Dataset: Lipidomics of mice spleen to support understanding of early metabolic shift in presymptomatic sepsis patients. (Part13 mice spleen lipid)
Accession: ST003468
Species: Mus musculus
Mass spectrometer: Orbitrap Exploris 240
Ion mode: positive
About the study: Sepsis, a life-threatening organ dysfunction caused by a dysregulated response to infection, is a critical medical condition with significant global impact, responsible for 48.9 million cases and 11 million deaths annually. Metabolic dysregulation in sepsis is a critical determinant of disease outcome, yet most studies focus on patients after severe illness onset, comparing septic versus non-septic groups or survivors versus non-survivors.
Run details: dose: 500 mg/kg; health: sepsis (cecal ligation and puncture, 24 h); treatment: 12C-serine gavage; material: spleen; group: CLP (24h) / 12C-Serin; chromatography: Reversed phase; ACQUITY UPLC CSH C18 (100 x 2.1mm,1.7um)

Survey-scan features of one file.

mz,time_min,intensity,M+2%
892.542,16.39,2.2e5,-
220.935,16.39,2.0e5,-
708.513,16.40,3.2e5,-
694.520,16.40,2.7e5,-
716.437,16.40,2.7e5,-
710.520,16.40,2.1e5,-
203.086,16.42,1.0e6,-
915.815,16.42,5.8e5,-
848.515,16.42,4.3e5,-
976.831,16.42,4.2e5,-
889.799,16.42,4.2e5,-
540.447,16.42,2.5e5,-
964.716,16.43,5.8e5,-
970.876,16.43,5.0e5,-
700.596,16.43,4.4e5,-
482.405,16.43,3.9e5,-
227.451,16.43,3.8e5,-
804.489,16.43,3.4e5,-
973.745,16.43,3.1e5,-
327.008,16.43,2.0e5,-
947.733,16.44,6.8e5,-
938.701,16.44,3.5e5,-
575.503,16.44,2.6e5,-
811.758,16.45,3.8e5,-
982.880,16.46,1.7e6,-
1174.830,16.46,1.0e6,-
968.864,16.46,7.6e5,-
955.852,16.46,4.4e5,-
941.828,16.46,4.0e5,-
868.646,16.46,2.3e5,-
931.773,16.47,1.0e6,25
1174.330,16.47,4.3e5,-
1010.306,16.49,2.0e5,-
955.772,16.50,2.2e5,-
810.754,16.53,6.5e5,-
815.710,16.53,3.4e5,19
836.770,16.54,6.8e5,-
866.817,16.54,5.4e5,-
841.726,16.54,3.2e5,20
862.786,16.55,1.1e6,-
